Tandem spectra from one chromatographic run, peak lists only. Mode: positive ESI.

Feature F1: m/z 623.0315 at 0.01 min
623.032: I = 100
558.015: I = 28
541.008: I = 10
540.004: I = 79
477.986: I = 31
475.990: I = 17
457.980: I = 5
455.983: I = 16
415.967: I = 12
413.971: I = 12
393.964: I = 18
353.947: I = 4
351.952: I = 7
331.945: I = 10
290.916: I = 3
289.932: I = 5
269.924: I = 3

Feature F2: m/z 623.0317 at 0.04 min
623.032: I = 100
558.016: I = 26
541.007: I = 10
540.004: I = 81
477.986: I = 32
475.990: I = 18
457.979: I = 5
455.983: I = 17
415.967: I = 11
413.971: I = 11
393.964: I = 19
373.957: I = 4
353.946: I = 4
351.952: I = 7
331.944: I = 10
289.932: I = 6
269.924: I = 4

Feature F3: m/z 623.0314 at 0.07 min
623.031: I = 100
558.015: I = 25
541.007: I = 9
540.004: I = 79
477.986: I = 28
475.990: I = 16
457.978: I = 5
455.983: I = 14
415.967: I = 10
413.971: I = 11
393.964: I = 17
353.947: I = 4
351.952: I = 6
331.944: I = 9
289.931: I = 6

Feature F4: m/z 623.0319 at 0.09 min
623.032: I = 100
558.016: I = 29
541.006: I = 11
540.004: I = 90
478.983: I = 4
477.985: I = 35
475.990: I = 20
457.980: I = 5
455.983: I = 18
415.966: I = 12
413.971: I = 12
393.964: I = 21
353.947: I = 4
351.951: I = 7
331.944: I = 10
291.928: I = 4
290.916: I = 4
289.932: I = 6

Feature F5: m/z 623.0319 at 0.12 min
623.032: I = 100
559.017: I = 4
558.016: I = 28
541.008: I = 10
540.004: I = 85
477.986: I = 32
475.990: I = 18
457.978: I = 5
455.983: I = 17
415.966: I = 11
413.971: I = 12
393.964: I = 18
353.947: I = 4
351.951: I = 7
331.945: I = 11
289.932: I = 6
269.924: I = 4

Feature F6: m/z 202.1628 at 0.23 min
202.166: I = 16
146.096: I = 6
123.091: I = 11
116.062: I = 12
116.040: I = 4
103.067: I = 11
102.063: I = 100
85.034: I = 22
84.051: I = 18

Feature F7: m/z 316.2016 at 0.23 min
316.202: I = 44
260.136: I = 6
217.111: I = 14
216.107: I = 79
176.072: I = 13
159.043: I = 44
144.043: I = 5
128.082: I = 10
123.090: I = 27
116.062: I = 4
115.012: I = 23
103.066: I = 7
102.064: I = 100
99.015: I = 6
95.057: I = 4
85.033: I = 6
84.049: I = 14
81.038: I = 12

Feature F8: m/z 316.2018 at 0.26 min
316.201: I = 37
217.109: I = 6
216.106: I = 68
212.146: I = 2
176.073: I = 12
159.044: I = 31
128.082: I = 9
123.091: I = 24
121.074: I = 3
115.012: I = 22
103.066: I = 6
102.063: I = 100
99.017: I = 6
95.054: I = 2
85.035: I = 6
84.050: I = 11
82.041: I = 2
81.038: I = 9

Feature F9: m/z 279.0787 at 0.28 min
279.078: I = 12
214.100: I = 3
213.097: I = 20
205.028: I = 5
204.026: I = 66
186.014: I = 23
156.992: I = 3
155.989: I = 47
125.064: I = 7
125.047: I = 3
124.061: I = 100
123.053: I = 3
122.046: I = 9
110.033: I = 4
109.020: I = 4
108.017: I = 59
95.031: I = 4
92.020: I = 26

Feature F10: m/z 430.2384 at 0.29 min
430.240: I = 10
371.059: I = 1
301.061: I = 2
242.124: I = 5
218.113: I = 2
217.110: I = 13
216.106: I = 100
176.073: I = 3
160.045: I = 3
159.043: I = 34
155.990: I = 1
124.096: I = 2
123.091: I = 19
115.013: I = 12
102.064: I = 8
99.016: I = 5
84.050: I = 1
81.039: I = 2

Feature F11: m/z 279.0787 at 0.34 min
279.078: I = 9
214.098: I = 3
213.097: I = 18
205.029: I = 5
204.026: I = 56
186.014: I = 19
156.992: I = 4
155.989: I = 42
125.064: I = 7
124.061: I = 100
123.052: I = 3
122.045: I = 8
110.032: I = 5
109.020: I = 4
108.017: I = 62
95.031: I = 4
93.026: I = 4
92.020: I = 26

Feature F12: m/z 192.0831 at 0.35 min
192.083: I = 100
181.054: I = 20
177.128: I = 5
174.070: I = 6
169.015: I = 14
164.051: I = 4
162.105: I = 5
150.070: I = 50
149.062: I = 13
139.037: I = 4
135.043: I = 4
134.035: I = 31
122.034: I = 13
108.053: I = 20
107.900: I = 4
107.046: I = 9
106.037: I = 8
90.874: I = 7

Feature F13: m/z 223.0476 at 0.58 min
214.968: I = 6
212.987: I = 3
210.991: I = 11
209.993: I = 17
208.994: I = 100
208.017: I = 13
207.015: I = 64
198.975: I = 4
198.935: I = 3
196.957: I = 5
192.978: I = 4
191.982: I = 7
190.983: I = 41
169.014: I = 15
162.947: I = 4
151.000: I = 7
132.989: I = 6
91.027: I = 4

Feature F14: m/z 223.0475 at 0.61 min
214.968: I = 6
210.992: I = 12
209.995: I = 18
208.995: I = 100
208.016: I = 15
207.015: I = 68
196.958: I = 8
194.977: I = 3
192.981: I = 7
191.984: I = 9
190.982: I = 67
178.944: I = 3
169.015: I = 17
154.995: I = 3
151.003: I = 6
91.026: I = 4
84.929: I = 3
73.015: I = 5

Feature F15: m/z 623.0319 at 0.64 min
623.032: I = 100
558.015: I = 25
541.006: I = 10
540.004: I = 82
478.985: I = 4
477.986: I = 30
475.990: I = 19
457.980: I = 5
455.983: I = 16
415.966: I = 11
413.971: I = 12
393.964: I = 18
353.947: I = 3
351.952: I = 7
331.944: I = 11
289.930: I = 5
287.935: I = 4
269.924: I = 4

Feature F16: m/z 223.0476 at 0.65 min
210.990: I = 7
209.998: I = 8
208.993: I = 100
208.016: I = 10
207.015: I = 71
196.956: I = 6
194.977: I = 6
192.979: I = 6
191.980: I = 18
190.982: I = 61
169.012: I = 9
151.003: I = 10
118.972: I = 6
97.040: I = 6

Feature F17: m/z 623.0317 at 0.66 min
623.032: I = 100
558.015: I = 27
541.007: I = 10
540.004: I = 82
477.986: I = 31
475.990: I = 18
457.981: I = 5
455.983: I = 15
415.966: I = 10
413.971: I = 12
395.960: I = 4
393.964: I = 19
353.948: I = 4
351.952: I = 7
331.945: I = 9
290.916: I = 4
289.931: I = 5
269.925: I = 4

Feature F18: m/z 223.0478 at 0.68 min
214.967: I = 13
210.991: I = 10
209.995: I = 21
208.995: I = 100
208.016: I = 18
207.013: I = 70
191.982: I = 10
190.981: I = 61
149.077: I = 13
111.032: I = 11

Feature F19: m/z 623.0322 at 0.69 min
623.031: I = 100
558.014: I = 26
541.006: I = 10
540.004: I = 85
477.985: I = 33
475.990: I = 17
457.980: I = 5
455.983: I = 16
415.967: I = 11
413.972: I = 12
393.964: I = 19
353.948: I = 4
351.951: I = 8
333.939: I = 4
331.944: I = 10
329.949: I = 4
289.932: I = 6
125.967: I = 4

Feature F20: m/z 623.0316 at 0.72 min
623.031: I = 100
558.015: I = 25
541.007: I = 10
540.004: I = 85
477.986: I = 31
475.990: I = 18
457.979: I = 5
455.983: I = 16
415.967: I = 12
413.971: I = 11
393.964: I = 19
353.947: I = 4
351.951: I = 7
331.945: I = 9
289.932: I = 5

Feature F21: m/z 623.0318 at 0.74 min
623.032: I = 100
558.015: I = 26
541.007: I = 9
540.004: I = 79
477.985: I = 31
475.990: I = 17
457.980: I = 5
455.983: I = 15
415.967: I = 11
413.971: I = 11
393.964: I = 17
353.947: I = 4
351.951: I = 8
331.945: I = 10
289.932: I = 6

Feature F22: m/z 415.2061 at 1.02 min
136.061: I = 1
135.057: I = 13
133.041: I = 3
129.028: I = 1
120.063: I = 11
119.059: I = 100
117.044: I = 1
107.058: I = 10
103.026: I = 1
91.025: I = 3

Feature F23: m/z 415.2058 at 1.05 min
135.056: I = 15
133.042: I = 2
120.063: I = 11
119.059: I = 100
117.044: I = 2
115.027: I = 1
111.017: I = 1
107.058: I = 10
104.032: I = 2
103.025: I = 1
91.024: I = 3

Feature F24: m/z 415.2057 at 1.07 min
135.056: I = 16
133.040: I = 3
120.063: I = 10
119.060: I = 100
117.044: I = 3
111.018: I = 2
107.058: I = 9
91.025: I = 3

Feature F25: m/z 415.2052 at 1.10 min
135.057: I = 12
133.040: I = 4
129.028: I = 2
120.063: I = 13
119.059: I = 100
111.017: I = 1
107.058: I = 12
91.024: I = 4

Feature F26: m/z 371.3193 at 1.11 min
355.951: I = 3
353.959: I = 3
329.187: I = 3
298.972: I = 3
269.252: I = 21
268.250: I = 100
211.187: I = 3
165.058: I = 4
109.074: I = 3

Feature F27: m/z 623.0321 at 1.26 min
623.031: I = 100
558.015: I = 27
541.007: I = 9
540.004: I = 86
478.983: I = 4
477.986: I = 32
475.989: I = 19
457.978: I = 6
455.984: I = 17
415.967: I = 12
413.971: I = 13
393.964: I = 20
373.957: I = 4
353.947: I = 4
351.951: I = 7
331.945: I = 11
291.928: I = 4
289.931: I = 6

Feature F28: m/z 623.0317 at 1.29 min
623.032: I = 100
558.015: I = 30
541.006: I = 10
540.004: I = 86
478.983: I = 4
477.986: I = 34
475.990: I = 22
457.978: I = 5
455.983: I = 17
415.967: I = 12
413.971: I = 13
393.965: I = 19
353.948: I = 4
351.952: I = 7
333.940: I = 4
331.945: I = 11
290.915: I = 4
289.932: I = 5

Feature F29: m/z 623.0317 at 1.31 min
623.031: I = 100
559.017: I = 4
558.015: I = 25
541.007: I = 9
540.004: I = 83
478.984: I = 3
477.986: I = 30
475.990: I = 18
457.978: I = 5
455.983: I = 16
415.967: I = 11
413.972: I = 12
393.964: I = 18
353.949: I = 4
351.952: I = 7
331.945: I = 9
289.932: I = 6
269.924: I = 4

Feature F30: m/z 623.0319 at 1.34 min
623.032: I = 100
558.015: I = 27
541.007: I = 10
540.004: I = 84
477.986: I = 32
475.990: I = 18
457.978: I = 6
455.983: I = 16
415.968: I = 13
413.971: I = 11
393.964: I = 20
373.956: I = 4
353.947: I = 4
351.952: I = 7
331.944: I = 10
289.932: I = 5

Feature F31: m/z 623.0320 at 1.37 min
623.032: I = 100
558.016: I = 27
541.008: I = 11
540.005: I = 82
477.987: I = 31
475.990: I = 17
457.978: I = 5
455.984: I = 14
415.967: I = 10
413.972: I = 11
393.964: I = 18
353.948: I = 4
351.951: I = 7
331.944: I = 9
289.932: I = 5

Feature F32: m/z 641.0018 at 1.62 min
602.031: I = 100

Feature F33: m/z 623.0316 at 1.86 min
623.032: I = 100
558.016: I = 28
541.007: I = 10
540.004: I = 81
478.985: I = 4
477.985: I = 30
475.990: I = 17
457.980: I = 5
455.983: I = 15
415.967: I = 10
413.971: I = 11
393.964: I = 17
353.946: I = 4
351.952: I = 8
331.944: I = 9
290.916: I = 4
289.932: I = 5
287.936: I = 4

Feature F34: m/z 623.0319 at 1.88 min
623.031: I = 100
558.015: I = 24
541.007: I = 10
540.004: I = 79
477.986: I = 30
475.990: I = 16
457.980: I = 4
455.983: I = 15
415.967: I = 11
413.971: I = 11
393.964: I = 17
373.956: I = 4
353.948: I = 4
351.952: I = 7
331.944: I = 9
289.932: I = 5

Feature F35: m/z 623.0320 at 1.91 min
623.031: I = 100
558.015: I = 28
541.006: I = 10
540.004: I = 83
478.985: I = 4
477.986: I = 30
475.991: I = 21
457.978: I = 5
455.984: I = 17
415.967: I = 13
413.971: I = 13
393.965: I = 20
353.947: I = 4
351.951: I = 7
331.944: I = 10
291.927: I = 4
289.931: I = 6
269.924: I = 4

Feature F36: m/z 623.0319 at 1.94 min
623.032: I = 100
558.015: I = 24
541.006: I = 9
540.004: I = 82
478.983: I = 4
477.985: I = 31
475.990: I = 18
457.979: I = 5
455.983: I = 16
415.967: I = 11
413.971: I = 11
393.964: I = 18
353.949: I = 4
351.952: I = 6
331.944: I = 9
291.927: I = 4
289.932: I = 6

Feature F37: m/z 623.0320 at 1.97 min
623.032: I = 100
558.015: I = 26
541.007: I = 9
540.005: I = 82
478.985: I = 4
477.986: I = 31
475.990: I = 19
457.980: I = 5
455.984: I = 15
415.967: I = 11
413.971: I = 11
395.961: I = 4
393.964: I = 19
373.957: I = 3
353.948: I = 4
351.952: I = 7
331.945: I = 9
289.932: I = 6

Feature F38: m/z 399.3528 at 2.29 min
316.971: I = 3
311.938: I = 4
297.286: I = 24
296.283: I = 100
269.928: I = 3
239.223: I = 3
167.002: I = 5
151.956: I = 7
133.946: I = 17
115.933: I = 14
113.936: I = 5
112.963: I = 3
109.075: I = 3

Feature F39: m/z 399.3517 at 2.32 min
393.958: I = 3
375.947: I = 2
297.286: I = 21
296.284: I = 100
291.934: I = 3
271.923: I = 2
247.921: I = 3
239.223: I = 2
233.088: I = 2
167.004: I = 2
151.962: I = 4
133.945: I = 19
125.971: I = 2
117.933: I = 3
115.934: I = 15
81.039: I = 2

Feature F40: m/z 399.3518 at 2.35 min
395.960: I = 9
331.950: I = 5
297.285: I = 26
296.283: I = 100
243.929: I = 5
148.988: I = 6
133.946: I = 40
115.933: I = 20

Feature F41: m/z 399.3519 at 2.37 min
395.960: I = 6
393.968: I = 4
375.948: I = 4
373.952: I = 4
331.941: I = 7
297.288: I = 33
296.284: I = 100
247.916: I = 4
208.949: I = 5
148.988: I = 5
133.947: I = 21
130.976: I = 6
115.935: I = 31
113.938: I = 5

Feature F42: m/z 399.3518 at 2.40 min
373.956: I = 6
336.986: I = 4
331.941: I = 7
297.288: I = 26
296.283: I = 100
247.919: I = 10
134.945: I = 4
133.945: I = 27
115.932: I = 10
113.937: I = 12
72.903: I = 4

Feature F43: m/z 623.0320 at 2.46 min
623.032: I = 100
558.016: I = 27
541.007: I = 10
540.004: I = 82
478.984: I = 4
477.986: I = 30
475.990: I = 17
457.980: I = 4
455.983: I = 16
415.967: I = 11
413.972: I = 11
395.961: I = 4
393.964: I = 18
353.948: I = 4
351.952: I = 7
331.945: I = 9
289.932: I = 5
125.966: I = 3

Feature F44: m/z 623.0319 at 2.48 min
623.032: I = 100
558.015: I = 27
541.006: I = 9
540.005: I = 81
478.983: I = 4
477.986: I = 32
475.990: I = 18
457.979: I = 5
455.983: I = 15
415.967: I = 11
413.971: I = 11
393.964: I = 18
353.947: I = 4
351.951: I = 7
331.945: I = 10
329.948: I = 4
291.927: I = 4
289.931: I = 6

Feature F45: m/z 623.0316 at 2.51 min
623.032: I = 100
559.019: I = 4
558.015: I = 25
541.006: I = 10
540.004: I = 80
478.986: I = 4
477.985: I = 32
475.990: I = 18
457.978: I = 5
455.983: I = 16
415.967: I = 12
413.971: I = 11
393.964: I = 17
353.947: I = 4
351.951: I = 7
331.945: I = 9
289.932: I = 6

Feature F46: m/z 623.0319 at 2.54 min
623.032: I = 100
558.015: I = 27
541.006: I = 11
540.004: I = 86
478.986: I = 4
477.985: I = 32
475.990: I = 19
457.978: I = 6
455.983: I = 16
415.966: I = 12
413.971: I = 12
395.962: I = 4
393.964: I = 18
373.957: I = 4
353.947: I = 4
351.951: I = 7
331.944: I = 10
289.931: I = 6

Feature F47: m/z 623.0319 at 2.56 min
623.032: I = 100
558.016: I = 28
541.006: I = 10
540.005: I = 87
477.986: I = 33
475.990: I = 18
457.978: I = 6
455.983: I = 17
415.967: I = 11
413.972: I = 11
393.964: I = 21
353.947: I = 4
351.952: I = 7
331.944: I = 10
291.927: I = 4
290.917: I = 4
289.932: I = 6
287.936: I = 4

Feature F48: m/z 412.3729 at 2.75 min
412.371: I = 50
331.206: I = 6
313.282: I = 18
312.280: I = 100
273.254: I = 8
272.245: I = 12
256.222: I = 13
255.218: I = 63
195.081: I = 5
102.063: I = 18

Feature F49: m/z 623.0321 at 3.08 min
623.032: I = 100
558.015: I = 26
541.006: I = 10
540.004: I = 82
477.986: I = 31
475.990: I = 19
457.978: I = 5
455.983: I = 16
415.967: I = 11
413.971: I = 12
393.964: I = 18
353.948: I = 4
351.951: I = 8
331.944: I = 10
290.915: I = 4
289.932: I = 6

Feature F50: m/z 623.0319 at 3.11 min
623.032: I = 100
558.015: I = 25
541.007: I = 9
540.004: I = 80
477.986: I = 32
475.990: I = 16
457.980: I = 5
455.983: I = 15
415.966: I = 12
413.971: I = 12
393.964: I = 17
353.947: I = 4
351.952: I = 6
331.944: I = 9
289.931: I = 4

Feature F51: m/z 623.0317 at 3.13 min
623.032: I = 100
558.015: I = 26
541.008: I = 9
540.004: I = 82
478.985: I = 4
477.985: I = 30
475.990: I = 18
457.978: I = 5
455.983: I = 14
415.967: I = 10
413.971: I = 12
393.964: I = 16
373.957: I = 4
353.947: I = 3
351.952: I = 7
333.940: I = 4
331.945: I = 9
289.932: I = 6

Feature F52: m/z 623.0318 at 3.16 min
623.032: I = 100
559.018: I = 4
558.015: I = 26
541.007: I = 10
540.004: I = 83
477.986: I = 33
475.990: I = 17
457.979: I = 5
455.984: I = 15
415.967: I = 11
413.972: I = 11
393.964: I = 19
373.957: I = 4
353.948: I = 4
351.952: I = 7
331.944: I = 8
289.932: I = 5
269.923: I = 4

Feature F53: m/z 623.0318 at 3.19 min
623.032: I = 100
558.016: I = 27
541.007: I = 9
540.004: I = 80
478.983: I = 4
477.986: I = 28
475.990: I = 16
457.978: I = 5
455.983: I = 15
415.967: I = 11
413.971: I = 11
393.964: I = 17
351.952: I = 7
331.945: I = 9
291.927: I = 4
289.931: I = 5

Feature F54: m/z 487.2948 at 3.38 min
431.229: I = 11
393.175: I = 4
377.172: I = 4
376.168: I = 29
375.165: I = 100
337.113: I = 6
320.101: I = 18
319.099: I = 68
281.043: I = 5
264.034: I = 6
263.034: I = 35

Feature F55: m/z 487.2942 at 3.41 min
487.287: I = 1
432.236: I = 3
431.230: I = 12
394.178: I = 1
393.176: I = 2
377.169: I = 3
376.168: I = 25
375.165: I = 100
337.113: I = 4
321.105: I = 1
320.103: I = 14
319.099: I = 62
281.044: I = 2
264.035: I = 5
263.034: I = 41

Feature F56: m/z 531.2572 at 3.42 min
531.258: I = 100
432.226: I = 3
376.165: I = 4
375.167: I = 13
319.101: I = 6

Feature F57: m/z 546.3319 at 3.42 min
509.278: I = 12
494.002: I = 3
488.296: I = 4
487.293: I = 9
433.236: I = 2
432.233: I = 7
431.230: I = 26
393.176: I = 6
377.181: I = 2
376.168: I = 18
375.165: I = 100
337.111: I = 2
320.104: I = 5
319.100: I = 27
263.032: I = 5

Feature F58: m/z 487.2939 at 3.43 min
487.296: I = 1
432.234: I = 4
431.230: I = 12
394.176: I = 1
393.173: I = 4
377.170: I = 4
376.168: I = 26
375.164: I = 100
337.111: I = 3
321.106: I = 2
320.103: I = 14
319.099: I = 76
281.044: I = 2
264.037: I = 7
263.033: I = 43

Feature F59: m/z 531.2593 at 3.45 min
531.259: I = 100
431.231: I = 5
376.169: I = 7
375.164: I = 17
337.108: I = 1
320.108: I = 2
319.099: I = 4
263.037: I = 1

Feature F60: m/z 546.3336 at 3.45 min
510.279: I = 1
509.278: I = 14
493.994: I = 2
488.296: I = 2
487.294: I = 9
433.232: I = 2
432.235: I = 10
431.229: I = 32
394.183: I = 2
393.176: I = 3
377.168: I = 2
376.168: I = 20
375.164: I = 100
337.108: I = 2
320.104: I = 5
319.099: I = 31
263.034: I = 8

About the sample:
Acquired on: impact HD
Run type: blank
Study: Moorena bouillonii extracts
